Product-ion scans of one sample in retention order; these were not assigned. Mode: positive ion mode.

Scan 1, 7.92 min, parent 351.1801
mass=81.0705, height=352
mass=93.0704, height=482
mass=95.0496, height=374
mass=95.0860, height=465
mass=105.0703, height=336
mass=107.0859, height=449
mass=109.0651, height=444
mass=109.1015, height=336
mass=119.0857, height=377
mass=133.1013, height=423
mass=135.0805, height=361
mass=137.0597, height=999
mass=175.1118, height=614
mass=193.1223, height=941
mass=259.1333, height=444
mass=273.1487, height=339
mass=333.1692, height=343
mass=351.1779, height=624

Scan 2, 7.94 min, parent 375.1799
mass=81.0705, height=153
mass=93.0704, height=142
mass=105.0702, height=138
mass=107.0858, height=139
mass=109.0651, height=146
mass=119.0858, height=138
mass=121.0650, height=142
mass=145.1012, height=133
mass=161.0598, height=132
mass=173.0961, height=418
mass=255.1379, height=122
mass=259.0964, height=249
mass=283.1333, height=143
mass=297.1487, height=191
mass=325.1437, height=156
mass=343.1537, height=234
mass=357.1698, height=148
mass=375.1781, height=999

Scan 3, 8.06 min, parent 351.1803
mass=81.0705, height=315
mass=95.0860, height=331
mass=105.0703, height=302
mass=107.0859, height=332
mass=109.0651, height=373
mass=109.1015, height=304
mass=119.0858, height=368
mass=133.1013, height=300
mass=137.0598, height=687
mass=175.1118, height=363
mass=177.0910, height=373
mass=193.1222, height=433
mass=255.1381, height=372
mass=273.1486, height=999
mass=301.1437, height=682
mass=319.1541, height=338
mass=333.1694, height=579
mass=351.1779, height=593

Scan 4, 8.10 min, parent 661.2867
mass=86.0970, height=22
mass=95.0505, height=17
mass=107.0869, height=18
mass=109.0662, height=20
mass=119.0871, height=19
mass=121.1027, height=17
mass=122.0602, height=21
mass=229.1449, height=18
mass=320.1408, height=18
mass=390.1810, height=173
mass=434.1687, height=45
mass=436.2230, height=128
mass=464.2182, height=294
mass=480.2140, height=20
mass=508.2082, height=591
mass=617.2978, height=20
mass=629.2612, height=161
mass=661.2850, height=999

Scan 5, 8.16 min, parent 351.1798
mass=81.0704, height=402
mass=93.0704, height=579
mass=95.0859, height=491
mass=105.0702, height=418
mass=107.0859, height=478
mass=109.0651, height=438
mass=119.0857, height=465
mass=121.1014, height=440
mass=131.0855, height=409
mass=133.1012, height=456
mass=137.0597, height=451
mass=145.1012, height=412
mass=177.0909, height=470
mass=273.1483, height=999
mass=301.1433, height=786
mass=319.1541, height=411
mass=333.1694, height=749
mass=351.1781, height=691

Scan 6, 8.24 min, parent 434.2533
mass=91.0548, height=611
mass=93.0704, height=142
mass=105.0703, height=176
mass=107.0859, height=136
mass=120.0811, height=213
mass=129.0700, height=121
mass=131.0856, height=165
mass=133.0649, height=133
mass=150.0913, height=231
mass=158.0964, height=249
mass=162.1277, height=147
mass=190.1225, height=120
mass=268.1696, height=448
mass=286.1802, height=182
mass=358.2013, height=185
mass=376.2119, height=999
mass=416.2439, height=229
mass=434.2576, height=981

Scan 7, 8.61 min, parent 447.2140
mass=81.0705, height=512
mass=93.0704, height=478
mass=95.0496, height=502
mass=95.0861, height=581
mass=105.0703, height=483
mass=107.0859, height=547
mass=109.0652, height=456
mass=115.0756, height=499
mass=119.0858, height=528
mass=133.1013, height=532
mass=143.0705, height=685
mass=145.1013, height=553
mass=157.1011, height=599
mass=217.1220, height=446
mass=263.0835, height=525
mass=269.1532, height=756
mass=311.1640, height=999
mass=329.1741, height=824

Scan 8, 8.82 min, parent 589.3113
mass=297.1306, height=45
mass=553.3348, height=999
mass=589.3103, height=335

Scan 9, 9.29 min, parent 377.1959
mass=81.0704, height=560
mass=93.0704, height=554
mass=95.0860, height=532
mass=105.0702, height=596
mass=107.0859, height=513
mass=109.0652, height=585
mass=119.0858, height=512
mass=131.0856, height=491
mass=133.1013, height=545
mass=149.0597, height=508
mass=285.1486, height=730
mass=287.1278, height=937
mass=299.1642, height=527
mass=303.1588, height=508
mass=327.1594, height=627
mass=345.1694, height=999
mass=359.1849, height=788
mass=377.1933, height=847

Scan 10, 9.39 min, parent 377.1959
mass=81.0705, height=596
mass=93.0704, height=487
mass=95.0860, height=468
mass=105.0702, height=470
mass=107.0859, height=466
mass=109.0652, height=525
mass=115.0756, height=417
mass=119.0857, height=487
mass=133.1012, height=466
mass=135.0805, height=388
mass=161.0960, height=399
mass=285.1490, height=557
mass=287.1278, height=434
mass=299.1645, height=404
mass=327.1595, height=599
mass=345.1693, height=863
mass=359.1846, height=999
mass=377.1921, height=667

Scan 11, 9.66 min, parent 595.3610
mass=81.0704, height=576
mass=93.0703, height=559
mass=95.0860, height=539
mass=105.0702, height=470
mass=107.0858, height=505
mass=109.1015, height=675
mass=119.0857, height=872
mass=129.0699, height=549
mass=133.1012, height=743
mass=143.0855, height=829
mass=145.1010, height=558
mass=147.0804, height=701
mass=161.0959, height=671
mass=189.0909, height=999
mass=207.1742, height=508
mass=221.1164, height=584
mass=243.0786, height=485
mass=275.1039, height=724

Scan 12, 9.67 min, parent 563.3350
mass=79.0548, height=447
mass=81.0704, height=614
mass=91.0548, height=473
mass=93.0704, height=680
mass=95.0860, height=837
mass=105.0702, height=531
mass=107.0859, height=728
mass=109.1015, height=753
mass=119.0858, height=999
mass=131.0857, height=476
mass=133.1012, height=611
mass=143.0857, height=598
mass=145.1012, height=653
mass=147.0805, height=727
mass=161.0960, height=558
mass=189.0910, height=611
mass=201.0679, height=648
mass=207.1009, height=489

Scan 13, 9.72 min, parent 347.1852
mass=81.0705, height=791
mass=91.0547, height=592
mass=93.0703, height=784
mass=95.0860, height=610
mass=105.0701, height=757
mass=107.0858, height=608
mass=109.0650, height=551
mass=119.0857, height=714
mass=121.0649, height=649
mass=121.1013, height=489
mass=131.0856, height=680
mass=133.1012, height=633
mass=145.1011, height=635
mass=149.0597, height=584
mass=149.0960, height=631
mass=235.1689, height=773
mass=329.1743, height=507
mass=347.1833, height=999

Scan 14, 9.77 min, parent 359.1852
mass=81.0704, height=588
mass=91.0546, height=488
mass=93.0703, height=650
mass=105.0702, height=555
mass=107.0858, height=544
mass=109.0650, height=509
mass=119.0857, height=656
mass=121.0649, height=628
mass=121.1013, height=461
mass=133.1012, height=524
mass=135.0804, height=456
mass=145.1011, height=559
mass=147.0803, height=471
mass=149.0961, height=919
mass=150.0994, height=528
mass=157.1011, height=471
mass=327.1591, height=538
mass=359.1833, height=999

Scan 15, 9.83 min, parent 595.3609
mass=81.0705, height=524
mass=93.0703, height=584
mass=95.0860, height=683
mass=105.0702, height=505
mass=107.0859, height=565
mass=109.1015, height=631
mass=119.0857, height=999
mass=129.0700, height=535
mass=131.0857, height=477
mass=133.1012, height=714
mass=143.0857, height=848
mass=145.1012, height=490
mass=147.0804, height=652
mass=161.0961, height=718
mass=189.0910, height=971
mass=221.1162, height=500
mass=243.0783, height=507
mass=275.1044, height=704

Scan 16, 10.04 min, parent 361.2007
mass=81.0705, height=612
mass=93.0703, height=546
mass=95.0860, height=554
mass=105.0702, height=545
mass=107.0859, height=583
mass=109.0651, height=498
mass=119.0857, height=590
mass=121.1013, height=658
mass=133.1012, height=528
mass=145.1012, height=519
mass=151.0753, height=636
mass=153.0546, height=824
mass=157.1010, height=635
mass=269.1537, height=489
mass=283.1694, height=531
mass=311.1641, height=568
mass=329.1753, height=908
mass=361.1985, height=999

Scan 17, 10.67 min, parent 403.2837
mass=81.0705, height=354
mass=93.0703, height=324
mass=95.0860, height=362
mass=105.0702, height=287
mass=107.0858, height=544
mass=119.0857, height=318
mass=121.1014, height=580
mass=123.0807, height=317
mass=133.1012, height=300
mass=135.1170, height=284
mass=137.0962, height=361
mass=149.0961, height=465
mass=151.0755, height=379
mass=163.1481, height=485
mass=165.1274, height=494
mass=223.1691, height=482
mass=385.2748, height=284
mass=403.2870, height=999

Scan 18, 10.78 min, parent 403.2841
mass=81.0705, height=280
mass=95.0860, height=388
mass=107.0859, height=550
mass=109.1015, height=319
mass=121.1014, height=603
mass=123.0806, height=277
mass=129.0183, height=295
mass=135.1170, height=274
mass=137.0961, height=375
mass=137.1324, height=297
mass=149.0961, height=410
mass=151.0754, height=397
mass=163.1481, height=351
mass=165.1274, height=801
mass=223.1690, height=513
mass=263.2005, height=999
mass=385.2746, height=277
mass=403.2876, height=636

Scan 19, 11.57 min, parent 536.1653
mass=91.0579, height=136
mass=149.0449, height=193
mass=167.0554, height=257
mass=221.0846, height=37
mass=223.0638, height=40
mass=225.0428, height=51
mass=239.0951, height=78
mass=281.0508, height=135
mass=283.0305, height=76
mass=299.0616, height=999
mass=344.9759, height=151
mass=359.0276, height=83
mass=415.0363, height=109
mass=503.1093, height=28

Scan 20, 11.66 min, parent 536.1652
mass=91.0579, height=122
mass=149.0446, height=177
mass=167.0553, height=250
mass=221.0849, height=35
mass=223.0636, height=41
mass=225.0428, height=51
mass=239.0949, height=78
mass=281.0506, height=145
mass=283.0306, height=70
mass=299.0615, height=999
mass=344.9765, height=169
mass=359.0295, height=76
mass=415.0367, height=98
mass=503.1080, height=46

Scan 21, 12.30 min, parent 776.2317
mass=91.0578, height=794
mass=149.0448, height=188
mass=167.0554, height=298
mass=223.0635, height=330
mass=225.0429, height=305
mass=227.0217, height=82
mass=268.9782, height=215
mass=281.0508, height=120
mass=283.0298, height=81
mass=285.0094, height=664
mass=299.0614, height=999
mass=303.0200, height=128
mass=342.9970, height=73
mass=355.0697, height=921
mass=359.0281, height=684
mass=371.1009, height=205
mass=373.0804, height=111
mass=429.0883, height=203

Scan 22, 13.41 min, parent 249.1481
mass=81.0705, height=138
mass=95.0498, height=132
mass=105.0704, height=137
mass=107.0859, height=138
mass=109.0287, height=280
mass=119.0859, height=262
mass=143.0858, height=130
mass=147.1172, height=131
mass=157.1015, height=135
mass=161.0965, height=171
mass=171.1170, height=168
mass=175.0753, height=160
mass=189.0901, height=200
mass=189.1275, height=223
mass=203.1431, height=180
mass=213.1272, height=268
mass=231.1378, height=420
mass=249.1471, height=999

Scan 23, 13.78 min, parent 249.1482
mass=84.9603, height=139
mass=109.0288, height=201
mass=119.0857, height=215
mass=121.1015, height=148
mass=147.0794, height=136
mass=149.0953, height=135
mass=161.0958, height=212
mass=171.1163, height=143
mass=175.0758, height=140
mass=175.1123, height=151
mass=185.1326, height=159
mass=189.0902, height=189
mass=189.1274, height=268
mass=192.9096, height=137
mass=203.1433, height=224
mass=213.1276, height=259
mass=231.1373, height=466
mass=249.1472, height=999

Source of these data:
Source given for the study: environmental samples
Acquired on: Q Exactive
Preparation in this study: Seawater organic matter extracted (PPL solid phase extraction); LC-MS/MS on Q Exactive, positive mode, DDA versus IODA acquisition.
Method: IODA acquisition, positive mode
Material: seawater dissolved organic matter
Data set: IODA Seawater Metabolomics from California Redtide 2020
